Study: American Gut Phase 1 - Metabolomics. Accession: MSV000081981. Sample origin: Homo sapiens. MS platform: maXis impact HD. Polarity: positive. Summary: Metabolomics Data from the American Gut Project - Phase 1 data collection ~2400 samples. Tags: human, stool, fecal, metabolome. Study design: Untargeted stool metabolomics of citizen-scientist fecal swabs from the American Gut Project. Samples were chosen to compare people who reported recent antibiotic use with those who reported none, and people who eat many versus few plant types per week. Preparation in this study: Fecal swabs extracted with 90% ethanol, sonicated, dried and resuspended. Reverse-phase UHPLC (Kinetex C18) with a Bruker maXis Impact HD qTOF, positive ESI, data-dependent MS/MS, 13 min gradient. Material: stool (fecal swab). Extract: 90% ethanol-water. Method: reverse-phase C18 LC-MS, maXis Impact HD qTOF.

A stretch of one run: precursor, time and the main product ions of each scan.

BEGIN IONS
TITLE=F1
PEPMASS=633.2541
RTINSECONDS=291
633.2568 100
299.1368 30
102.0665 12
166.0904 8
429.1638 8
89.0605 7
327.1347 7
267.1097 6
515.1605 5
330.1179 5
227.1748 4
357.1806 4
512.0663 4
253.1025 4
END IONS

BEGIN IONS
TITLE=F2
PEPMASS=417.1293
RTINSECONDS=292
417.1298 100
375.0787 69
317.0730 32
271.0856 26
226.0847 19
376.0839 17
227.0931 11
210.0855 11
415.1094 8
171.1081 7
318.1011 7
355.8137 7
172.1060 6
248.0781 6
END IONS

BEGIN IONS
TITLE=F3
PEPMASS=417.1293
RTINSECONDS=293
375.0818 100
417.1301 73
317.0765 53
376.0844 20
226.0862 16
271.0835 16
318.0792 8
329.0911 6
168.0806 5
303.0740 4
212.0706 3
210.0922 3
227.0905 3
377.0902 3
END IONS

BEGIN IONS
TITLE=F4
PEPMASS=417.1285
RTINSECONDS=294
375.0819 100
417.1299 96
317.0784 47
376.0860 19
271.0831 19
301.0827 14
226.0873 12
318.0811 8
359.0867 6
272.0857 5
210.0912 5
329.0885 5
377.0851 5
343.1252 4
END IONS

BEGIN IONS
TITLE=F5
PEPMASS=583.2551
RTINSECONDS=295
583.2570 100
297.1241 58
298.1247 17
133.0852 8
299.1310 7
210.1174 5
238.1099 4
209.1077 4
91.0522 4
571.3436 4
466.2144 4
195.0913 4
297.0810 4
521.2759 3
END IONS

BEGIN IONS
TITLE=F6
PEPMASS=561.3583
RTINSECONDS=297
561.3604 100
558.3112 10
373.1327 9
417.0852 9
245.1513 9
173.0873 9
191.1243 8
201.1335 8
177.1130 8
247.1260 8
159.1182 8
270.1478 8
89.0606 7
368.2354 7
END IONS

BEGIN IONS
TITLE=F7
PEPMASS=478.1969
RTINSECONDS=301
478.1990 100
297.1206 29
460.1884 24
269.1260 16
450.2130 14
451.1956 13
302.1333 12
330.1558 10
121.1048 9
391.1425 9
251.1144 9
284.1157 8
457.1632 8
391.1804 8
END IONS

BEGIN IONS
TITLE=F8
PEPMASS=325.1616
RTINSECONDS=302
325.1634 100
294.7385 12
307.2515 11
302.9736 10
323.1645 10
247.1610 9
83.0850 9
233.0527 8
232.2010 8
235.1267 8
285.1542 8
323.2658 8
83.0486 7
201.1370 7
END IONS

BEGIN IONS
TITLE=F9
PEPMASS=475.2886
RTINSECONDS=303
475.2887 100
430.1287 25
412.1165 15
86.0958 13
424.0523 11
300.1392 10
159.1099 9
219.1364 9
459.2931 9
264.1327 8
467.9294 8
84.0842 8
182.0692 8
469.6837 8
END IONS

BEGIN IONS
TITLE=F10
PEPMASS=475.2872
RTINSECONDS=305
475.2867 100
412.1241 15
199.1395 15
219.1413 15
441.0309 14
431.1362 13
407.1242 13
411.1754 13
391.1465 12
301.1506 10
341.1669 10
279.1660 9
284.1579 9
289.0417 9
END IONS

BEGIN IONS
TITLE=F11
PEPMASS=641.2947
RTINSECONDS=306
343.1317 100
581.2404 20
597.3116 17
344.1415 13
357.0687 11
181.1011 11
117.1587 10
252.1181 10
117.0890 10
416.1720 10
409.1656 9
189.1579 8
581.2893 8
602.0095 8
END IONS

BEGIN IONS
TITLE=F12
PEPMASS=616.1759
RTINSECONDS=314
616.1752 100
557.1626 39
498.1512 25
558.1669 12
245.9389 10
247.9307 9
497.1404 8
475.9974 7
614.1773 6
540.0040 6
499.1528 6
225.9273 5
614.4461 5
331.9516 5
END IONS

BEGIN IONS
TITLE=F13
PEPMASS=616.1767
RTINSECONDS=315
616.1765 100
557.1622 32
498.1514 24
558.1656 10
499.1528 8
497.1392 6
614.1794 5
483.1232 3
496.1540 2
245.9418 2
267.9408 2
321.1475 2
243.9415 2
559.1697 2
END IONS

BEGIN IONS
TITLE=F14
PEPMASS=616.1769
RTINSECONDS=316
616.1776 100
557.1646 26
498.1497 21
558.1666 12
499.1524 7
497.1425 6
614.1829 5
483.1309 3
559.1625 3
484.1287 2
555.1682 2
496.1557 2
482.1172 1
245.9373 1
END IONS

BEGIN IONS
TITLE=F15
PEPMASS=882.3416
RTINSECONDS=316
616.1775 100
617.1798 43
557.1639 25
618.1790 10
558.1628 9
614.1816 7
498.1518 7
499.1471 5
499.1821 3
556.1615 3
555.1688 2
299.1342 2
END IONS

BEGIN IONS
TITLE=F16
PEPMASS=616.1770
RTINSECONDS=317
616.1772 100
557.1640 34
498.1498 23
558.1670 12
499.1520 9
497.1429 8
614.1800 7
555.1666 3
483.1239 2
559.1697 2
496.1520 2
245.9390 1
484.1305 1
556.1719 1
END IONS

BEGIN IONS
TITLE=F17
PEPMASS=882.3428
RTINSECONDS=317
616.1787 100
617.1808 39
557.1643 25
618.1879 11
498.1500 9
614.1785 8
558.1713 7
499.1451 4
615.1829 4
559.1672 2
556.1805 2
END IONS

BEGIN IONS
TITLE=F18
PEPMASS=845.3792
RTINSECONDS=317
616.1764 100
617.1799 42
557.1599 28
558.1653 14
614.1769 11
618.1860 10
498.1479 5
842.3466 5
843.3632 5
559.1644 4
782.3388 4
497.1384 4
555.1697 3
499.1616 3
END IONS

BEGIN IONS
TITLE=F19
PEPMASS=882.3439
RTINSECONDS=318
616.1772 100
617.1799 37
557.1658 18
614.1783 8
498.1494 8
558.1706 7
618.1794 7
615.1530 3
END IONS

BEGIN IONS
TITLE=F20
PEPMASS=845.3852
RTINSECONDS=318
616.1764 100
617.1813 52
415.2092 22
614.1898 21
557.1656 20
119.0851 15
432.2374 12
498.1512 11
433.2337 9
618.1790 8
416.2045 7
415.1614 6
499.1549 6
841.3695 6
END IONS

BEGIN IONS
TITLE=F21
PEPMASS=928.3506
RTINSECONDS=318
616.1776 100
617.1777 37
557.1628 17
558.1682 13
618.1799 10
498.1507 7
614.1800 7
289.1534 4
660.1715 4
615.1776 3
555.1568 2
633.1732 2
177.1138 2
659.1902 2
END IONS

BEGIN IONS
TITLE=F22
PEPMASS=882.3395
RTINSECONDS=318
616.1761 100
617.1821 33
557.1630 18
498.1540 9
618.1785 8
558.1608 6
614.1688 6
615.1830 4
634.1904 3
END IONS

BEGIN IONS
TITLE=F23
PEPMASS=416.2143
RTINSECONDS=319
119.0849 100
120.0879 13
135.0810 11
281.1374 5
416.2149 5
129.0540 5
147.0623 4
91.0534 3
107.0885 3
103.0505 3
END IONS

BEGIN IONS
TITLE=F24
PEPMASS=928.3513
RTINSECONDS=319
616.1783 100
617.1790 44
557.1614 16
618.1870 10
498.1486 8
614.1792 7
555.1670 3
558.1736 3
615.1893 3
357.1490 2
END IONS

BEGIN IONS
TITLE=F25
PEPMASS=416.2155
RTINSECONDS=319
119.0842 100
135.0794 16
133.0628 7
147.0682 5
136.0859 5
103.0482 4
120.0916 4
281.1732 4
337.1157 4
391.1397 4
281.1382 3
81.0340 3
231.8936 3
343.6814 3
END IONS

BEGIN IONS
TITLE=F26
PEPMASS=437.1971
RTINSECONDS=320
437.1939 100
364.1573 16
414.1664 14
370.0801 13
405.1591 13
408.1485 11
168.0408 11
409.1573 11
122.0676 11
254.1723 11
231.0690 10
225.0975 10
352.0855 9
417.1482 9
END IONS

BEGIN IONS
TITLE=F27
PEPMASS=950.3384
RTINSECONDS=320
616.1777 100
617.1835 44
557.1638 44
950.3381 35
558.1661 18
618.1821 12
614.1807 10
498.1508 9
499.1578 6
656.1605 4
357.1452 4
690.1375 4
615.1701 3
657.1940 3
END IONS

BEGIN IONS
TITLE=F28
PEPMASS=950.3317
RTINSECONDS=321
616.1780 100
617.1785 47
950.3328 23
557.1669 23
618.1880 17
558.1674 10
498.1509 9
614.1844 8
559.1718 5
499.1437 4
497.1476 4
615.1494 3
357.1424 3
615.2010 3
END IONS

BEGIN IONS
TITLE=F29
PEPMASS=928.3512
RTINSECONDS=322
616.1780 100
617.1779 36
557.1633 23
614.1761 10
618.1819 8
558.1658 6
559.1645 5
498.1473 4
615.1778 4
555.1662 3
634.1848 2
926.3333 2
END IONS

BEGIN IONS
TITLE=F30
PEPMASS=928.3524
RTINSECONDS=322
616.1770 100
617.1781 44
557.1650 20
498.1498 11
618.1822 8
558.1664 6
614.1746 6
499.1487 3
634.1764 3
289.1610 2
619.1788 2
555.1622 2
END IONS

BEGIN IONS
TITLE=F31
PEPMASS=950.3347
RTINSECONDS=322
616.1766 100
617.1786 54
950.3382 23
557.1628 20
618.1862 17
558.1613 14
614.1807 7
616.1222 6
615.1875 5
656.1680 5
498.1439 4
559.1726 3
497.1525 2
617.0833 2
END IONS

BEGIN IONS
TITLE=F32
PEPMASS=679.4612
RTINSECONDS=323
679.4597 100
617.1731 9
616.1755 6
656.1722 4
557.1606 4
654.1673 3
357.1466 2
559.2869 2
331.2144 2
464.9662 2
618.1812 2
498.1457 2
568.8323 2
133.0789 2
END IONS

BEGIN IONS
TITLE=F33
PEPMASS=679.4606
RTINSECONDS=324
679.4599 100
616.1805 9
618.1774 5
656.1700 4
617.1848 3
676.5179 3
335.1647 3
559.2742 2
558.1664 2
557.1735 2
177.1096 1
265.1715 1
594.1729 1
593.2979 1
END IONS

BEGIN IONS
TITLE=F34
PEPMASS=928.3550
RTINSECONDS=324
616.1777 100
617.1801 41
557.1629 26
618.1823 12
558.1694 8
498.1516 8
614.1856 7
615.1678 3
619.1918 3
499.1621 2
END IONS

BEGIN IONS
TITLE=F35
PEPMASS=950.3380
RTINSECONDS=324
616.1761 100
617.1813 49
557.1636 26
950.3371 19
558.1770 9
618.1821 9
614.1745 5
615.1750 4
619.1780 4
498.1502 4
657.1684 3
656.1678 3
499.1495 3
521.1354 2
END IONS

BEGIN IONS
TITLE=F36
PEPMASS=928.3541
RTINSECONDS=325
616.1768 100
617.1786 39
557.1625 24
558.1668 14
614.1802 14
498.1474 9
618.1789 9
499.1529 6
615.1898 4
559.1672 3
634.2012 3
555.1603 2
500.1587 2
END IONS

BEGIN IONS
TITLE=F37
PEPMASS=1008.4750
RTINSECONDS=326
616.1767 100
617.1781 30
614.1763 12
357.1449 11
557.1547 11
618.1860 7
558.1663 7
498.1506 6
843.4614 5
679.4604 4
273.1661 4
314.1586 4
401.1812 4
133.0956 4
END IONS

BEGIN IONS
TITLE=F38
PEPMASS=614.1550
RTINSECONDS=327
557.1634 100
498.1497 79
558.1664 44
499.1534 29
497.1428 24
555.1668 10
483.1251 9
496.1534 7
559.1675 6
484.1327 5
572.1534 5
500.1549 4
482.1209 4
543.1418 3
END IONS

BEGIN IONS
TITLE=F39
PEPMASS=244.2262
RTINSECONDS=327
244.2278 100
227.2058 11
123.1177 9
95.0858 8
226.2160 8
228.1936 6
95.0145 5
183.1749 5
172.1143 5
220.0058 4
83.0820 4
85.0997 4
225.2181 4
226.1754 3
END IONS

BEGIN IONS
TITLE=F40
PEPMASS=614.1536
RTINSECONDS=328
557.1651 100
498.1508 76
558.1656 32
499.1540 24
497.1436 19
555.1669 8
483.1227 6
559.1689 6
572.1484 5
484.1322 5
528.1541 4
556.1707 4
496.1640 4
500.1567 4
END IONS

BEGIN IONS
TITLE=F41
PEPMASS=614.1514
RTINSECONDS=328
557.1629 100
498.1502 62
558.1645 29
499.1514 20
497.1457 17
555.1661 9
483.1247 8
572.1487 5
556.1678 5
559.1694 5
573.1594 3
484.1284 3
482.1163 3
496.1492 3
END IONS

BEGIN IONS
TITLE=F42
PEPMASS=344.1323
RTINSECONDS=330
301.0791 100
255.0890 61
325.2557 41
254.0812 35
209.0852 31
344.1312 28
327.2056 26
256.0848 21
227.0964 21
225.1627 17
302.0819 17
294.0763 16
83.0865 14
236.0664 13
END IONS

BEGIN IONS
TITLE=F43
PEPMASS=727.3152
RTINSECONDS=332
727.3230 100
725.3236 25
667.3011 24
285.1877 23
665.3299 20
668.2979 17
155.0872 17
413.2696 16
171.1138 15
225.1641 15
547.2544 14
141.0704 12
357.1473 12
669.2953 9
END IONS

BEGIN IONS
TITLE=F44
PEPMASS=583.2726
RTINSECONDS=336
583.2761 100
581.2904 64
523.2550 27
463.2321 15
521.2686 14
522.2805 12
462.2521 11
159.1133 11
558.0175 9
147.1167 8
261.1905 7
461.2341 7
524.2559 7
581.2213 6
END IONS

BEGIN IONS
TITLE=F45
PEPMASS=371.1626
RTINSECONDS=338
371.1618 100
328.1983 23
309.1581 12
98.9829 10
296.9837 10
288.9857 10
150.1284 9
351.0151 9
228.9729 8
253.0713 8
269.1124 8
172.0201 8
245.9224 8
285.0094 7
END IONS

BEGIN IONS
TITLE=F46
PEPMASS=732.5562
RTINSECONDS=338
732.5522 100
715.5198 39
297.1809 29
151.0820 24
491.2211 24
175.1322 23
181.1000 22
117.0940 21
580.9869 21
730.2336 21
152.0528 19
405.1598 19
657.3041 18
88.0473 18
END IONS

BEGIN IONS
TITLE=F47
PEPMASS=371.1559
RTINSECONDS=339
346.2126 100
346.7693 70
170.0338 65
322.9709 62
348.7179 60
360.0052 57
142.0038 55
155.0843 55
189.2354 48
309.1695 47
133.0803 45
247.1133 45
91.0521 43
147.1238 43
END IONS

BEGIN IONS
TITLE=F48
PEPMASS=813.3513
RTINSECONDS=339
813.3548 100
753.3344 22
129.0726 14
573.2778 11
311.1988 11
727.3518 11
811.3773 10
169.1018 9
513.2399 9
252.1753 9
693.3139 8
810.5507 8
803.9538 8
453.2362 7
END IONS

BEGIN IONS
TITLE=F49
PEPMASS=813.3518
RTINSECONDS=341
813.3536 100
811.3695 55
753.3318 30
754.3391 21
89.0598 10
311.2033 9
751.3506 9
129.0717 9
391.2280 8
453.2188 7
185.1359 7
694.3130 7
158.1122 6
810.9891 6
END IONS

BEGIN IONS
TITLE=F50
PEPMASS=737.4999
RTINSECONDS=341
737.5048 100
619.2765 3
419.2303 2
563.3795 2
133.0883 2
177.1090 2
626.3734 2
197.1310 2
707.0776 2
734.3458 2
193.1977 2
727.9129 1
156.0912 1
335.7041 1
END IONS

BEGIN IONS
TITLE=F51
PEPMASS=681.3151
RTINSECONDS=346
681.3101 100
89.0577 29
679.4162 24
341.2091 19
621.2969 19
622.2980 18
441.2162 17
359.2217 16
561.2700 15
678.4088 14
416.2696 13
206.7993 13
371.1688 13
601.1733 11
END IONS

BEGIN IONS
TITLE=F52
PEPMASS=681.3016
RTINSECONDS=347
681.3082 100
561.2711 28
89.0569 22
679.4614 21
155.0975 18
177.1051 16
341.2118 15
621.2858 15
679.4110 15
371.1691 14
661.0985 12
337.2399 12
375.2328 12
381.2072 12
END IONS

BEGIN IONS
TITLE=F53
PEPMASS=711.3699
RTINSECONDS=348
385.1777 100
371.1648 81
133.0866 28
210.1144 18
651.9676 15
386.1851 15
471.2864 15
296.1941 13
372.1619 13
704.5397 12
464.8209 12
343.2859 11
606.8525 11
383.1802 11
END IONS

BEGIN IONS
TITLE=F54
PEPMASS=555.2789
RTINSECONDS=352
555.2766 100
495.2625 29
435.2381 17
177.1253 16
496.2558 12
278.2928 12
133.0968 12
180.1401 11
375.2059 10
237.1453 10
509.2861 10
523.2319 10
395.9104 9
480.8051 9
END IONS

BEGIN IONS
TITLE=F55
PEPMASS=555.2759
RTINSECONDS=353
555.2791 100
495.2569 30
133.0853 19
553.3180 18
435.2321 18
89.0582 16
379.1709 12
433.2864 12
315.2097 11
160.1266 10
453.2565 10
473.3436 9
550.2704 9
96.0835 9
END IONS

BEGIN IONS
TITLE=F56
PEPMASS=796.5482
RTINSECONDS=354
796.5482 100
131.0847 4
793.4776 4
716.5193 3
794.4830 3
282.2839 3
124.0798 3
544.5011 3
494.2612 2
568.3519 2
185.1348 2
239.1749 2
415.1796 2
534.6508 2
END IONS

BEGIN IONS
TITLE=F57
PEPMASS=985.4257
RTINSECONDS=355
985.4287 100
983.4563 27
484.2741 14
925.4125 12
320.2457 10
866.4039 9
423.2570 8
195.1187 8
923.4333 8
132.0899 7
280.0998 7
385.1807 7
981.5336 7
966.5411 6
END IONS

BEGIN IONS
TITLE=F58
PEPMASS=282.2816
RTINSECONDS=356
282.2803 100
252.2649 9
248.2440 8
79.0445 8
263.2649 8
133.0848 7
223.2085 7
107.0830 7
165.1631 6
93.0652 6
195.1782 6
207.0442 6
264.2539 6
252.0656 6
END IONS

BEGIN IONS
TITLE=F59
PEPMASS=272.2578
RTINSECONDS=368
272.2593 100
230.2485 84
231.2556 10
254.2424 10
212.2367 9
151.1126 7
231.1232 4
228.2292 4
137.0972 4
173.0956 4
83.0834 3
127.1108 3
173.0568 3
212.2161 2
END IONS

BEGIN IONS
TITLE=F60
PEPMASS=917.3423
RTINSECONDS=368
577.1330 100
578.1392 34
149.0215 16
193.0489 6
579.1429 6
385.0939 5
END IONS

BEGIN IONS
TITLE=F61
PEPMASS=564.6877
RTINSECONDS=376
133.0850 100
89.0582 94
177.1122 74
85.1002 39
188.1036 35
221.1376 26
121.0634 25
166.0879 23
451.2303 20
210.1174 20
291.2306 19
124.0805 18
146.0920 18
155.0995 18
END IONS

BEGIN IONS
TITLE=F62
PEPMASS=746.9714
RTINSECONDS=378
746.9728 100
133.0844 41
89.0588 33
177.1118 29
744.9950 26
744.4951 23
247.2041 19
291.2318 16
221.1380 16
265.1659 10
243.1511 9
121.0635 9
738.9642 8
87.0422 8
END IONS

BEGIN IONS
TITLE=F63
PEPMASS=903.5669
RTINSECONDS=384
903.5678 100
899.6182 11
900.6231 6
133.0841 4
901.6179 3
89.0592 2
817.4401 2
901.5582 1
117.0903 1
248.2107 1
639.3546 1
233.1730 1
291.2260 1
723.4302 1
END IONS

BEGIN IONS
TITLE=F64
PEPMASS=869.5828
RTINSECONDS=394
869.5828 100
865.6279 9
867.4310 3
866.6289 3
809.3989 2
89.0583 2
867.6176 1
368.2647 1
147.1149 1
749.3729 1
569.3274 1
866.4495 1
367.2628 1
307.2418 1
END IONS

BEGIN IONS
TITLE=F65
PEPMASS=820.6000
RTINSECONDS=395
820.6011 100
133.0851 24
89.0588 14
177.1114 9
803.5735 6
763.3965 5
523.3027 5
309.1911 4
643.3507 4
804.5754 4
169.1954 4
117.0866 4
134.0893 4
257.2430 4
END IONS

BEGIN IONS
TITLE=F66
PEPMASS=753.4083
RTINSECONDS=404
753.4051 100
751.5172 38
751.4199 36
693.3821 36
633.3577 21
573.3363 17
694.3846 13
453.2996 10
691.4048 10
750.4380 10
133.0759 9
451.3206 8
513.3188 8
145.0989 6
END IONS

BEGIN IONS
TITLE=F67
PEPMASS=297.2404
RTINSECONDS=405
297.2400 100
240.2299 22
81.0689 17
171.0089 10
161.1358 9
282.2625 9
255.2319 8
192.9772 7
215.1489 7
179.1374 7
243.2086 7
280.2035 6
281.2459 6
END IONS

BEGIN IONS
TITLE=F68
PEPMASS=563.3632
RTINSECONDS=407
563.3619 100
89.0583 38
177.1119 30
133.0847 25
560.8853 24
188.1013 14
561.3796 14
85.0990 13
166.0928 8
135.1101 7
221.1347 7
254.1387 7
265.1661 7
199.1253 7
END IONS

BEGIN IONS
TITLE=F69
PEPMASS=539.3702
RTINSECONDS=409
133.0846 100
89.0586 70
530.8572 62
539.3672 59
530.3442 43
333.1915 42
439.2508 33
528.3780 29
301.2236 29
210.1173 22
254.1436 20
323.2298 20
177.1065 20
199.1260 20
END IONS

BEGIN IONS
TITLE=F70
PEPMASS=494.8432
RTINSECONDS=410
89.0580 100
435.2712 63
133.0844 53
375.2483 53
177.1115 45
486.3283 39
232.1277 29
493.3113 29
436.2773 27
376.2564 26
210.1164 24
494.8410 24
395.7242 20
144.0759 19
END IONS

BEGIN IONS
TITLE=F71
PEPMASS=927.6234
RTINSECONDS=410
927.6235 100
925.4789 41
924.6818 7
923.6640 6
924.4999 6
865.4651 5
923.4955 4
89.0580 4
745.4159 4
625.3717 4
866.4695 4
805.4445 3
686.3885 3
177.1106 2
END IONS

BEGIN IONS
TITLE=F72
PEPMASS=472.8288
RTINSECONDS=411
89.0581 100
133.0848 67
373.2177 65
464.3125 45
254.1430 33
166.0891 30
232.1306 28
177.1134 24
210.1157 24
221.1361 22
233.2269 20
464.8184 20
462.3340 19
155.0981 19
END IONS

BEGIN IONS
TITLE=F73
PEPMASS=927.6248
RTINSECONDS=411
927.6246 100
925.4822 40
923.6734 7
923.4984 5
924.5038 5
865.4616 5
924.6749 5
745.4089 4
866.4630 4
805.4404 4
133.0858 4
565.3501 4
685.3918 3
746.4133 2
END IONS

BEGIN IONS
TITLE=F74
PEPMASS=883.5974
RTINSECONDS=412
883.5986 100
879.6464 6
880.6429 4
89.0595 1
881.4791 1
881.6468 1
177.1139 1
133.0850 1
881.5412 1
862.6298 1
879.4785 1
879.5712 1
END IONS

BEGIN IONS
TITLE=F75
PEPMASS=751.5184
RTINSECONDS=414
751.5197 100
693.3860 2
633.3583 2
747.5638 1
748.5720 1
694.3887 1
89.0587 1
573.3488 1
513.3159 1
749.4813 1
453.2960 1
END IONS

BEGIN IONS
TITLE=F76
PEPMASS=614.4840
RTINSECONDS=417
614.4854 100
597.4565 26
89.0586 23
133.0847 18
598.4611 10
177.1130 7
183.2112 4
315.2945 4
85.1005 4
117.0895 3
415.2525 3
271.2626 2
99.1140 2
87.0431 2
END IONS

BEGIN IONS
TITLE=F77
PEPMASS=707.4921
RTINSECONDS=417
707.4930 100
704.5420 2
133.0866 1
184.0730 1
705.5371 1
177.1156 1
703.5484 1
705.4447 1
124.0822 1
89.0592 1
END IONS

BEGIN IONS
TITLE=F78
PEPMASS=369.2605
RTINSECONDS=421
369.2594 100
221.1310 5
315.1315 5
147.1089 4
185.1347 4
312.2287 3
283.2029 3
351.2818 3
107.9570 3
118.0319 2
147.0716 2
365.8562 2
END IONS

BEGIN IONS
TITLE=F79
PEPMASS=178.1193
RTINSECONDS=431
178.1206 100
119.0480 27
142.9648 14
91.0543 12
134.0707 9
END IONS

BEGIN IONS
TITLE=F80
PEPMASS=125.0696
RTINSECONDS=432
125.0718 100
84.0422 17
END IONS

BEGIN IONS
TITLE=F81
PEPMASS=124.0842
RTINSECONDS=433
124.0862 100
80.0598 3
END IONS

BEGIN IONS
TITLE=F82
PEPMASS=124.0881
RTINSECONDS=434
124.0855 100
83.0611 4
END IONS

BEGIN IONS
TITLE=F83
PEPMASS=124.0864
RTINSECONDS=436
124.0859 100
123.0885 12
124.0393 8
END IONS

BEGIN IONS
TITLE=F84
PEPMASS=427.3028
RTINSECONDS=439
427.3037 100
166.0857 19
120.0802 8
167.0892 2
382.3118 1
247.2554 1
316.2778 1
385.1824 1
131.0496 1
425.2498 1
164.1221 1
165.8885 1
347.2776 1
149.1281 1
END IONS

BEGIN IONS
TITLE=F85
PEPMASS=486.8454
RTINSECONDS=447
373.2143 100
89.0589 81
478.3291 71
478.8362 48
133.0837 36
485.3450 34
144.0746 29
188.1034 29
486.8430 23
362.2172 19
111.1181 17
123.1128 15
210.1174 15
189.1109 15
END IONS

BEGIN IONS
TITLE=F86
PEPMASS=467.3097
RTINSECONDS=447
467.3089 100
89.0588 16
133.0832 12
177.1116 10
456.3202 10
351.2051 9
188.0694 6
102.0671 3
210.1122 3
155.1019 3
457.3187 3
221.1349 3
456.8116 2
113.1294 2
END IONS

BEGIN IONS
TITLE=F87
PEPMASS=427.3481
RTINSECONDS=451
85.0304 100
322.3267 81
267.9416 48
153.0030 47
121.1001 45
158.0800 45
150.0903 43
252.2704 43
171.0129 40
156.1440 38
149.0579 36
165.0796 36
409.3046 36
308.2973 35
END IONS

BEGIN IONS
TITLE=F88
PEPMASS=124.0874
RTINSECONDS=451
124.0867 100
84.0456 5
END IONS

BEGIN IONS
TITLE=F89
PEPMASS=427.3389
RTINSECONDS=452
427.3430 100
165.0888 15
425.2866 14
382.1142 10
389.2483 9
144.0988 8
225.0744 8
120.0494 8
425.2540 8
143.1093 7
347.2835 7
424.8128 7
307.2731 6
209.1517 5
END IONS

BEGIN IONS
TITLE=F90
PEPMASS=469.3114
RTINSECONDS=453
469.3116 100
467.3121 11
309.2778 6
290.2839 6
149.0972 4
286.1822 4
467.3724 3
144.0740 3
351.1971 3
210.1173 3
239.1325 3
187.0380 3
89.0553 3
95.0834 3
END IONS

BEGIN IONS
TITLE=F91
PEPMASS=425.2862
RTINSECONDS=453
425.2896 100
85.0261 10
89.0586 8
274.1694 6
121.0611 5
246.1917 5
113.1300 5
151.1025 5
133.0860 5
368.2843 5
87.0445 4
169.0287 4
240.1491 4
323.2046 4
END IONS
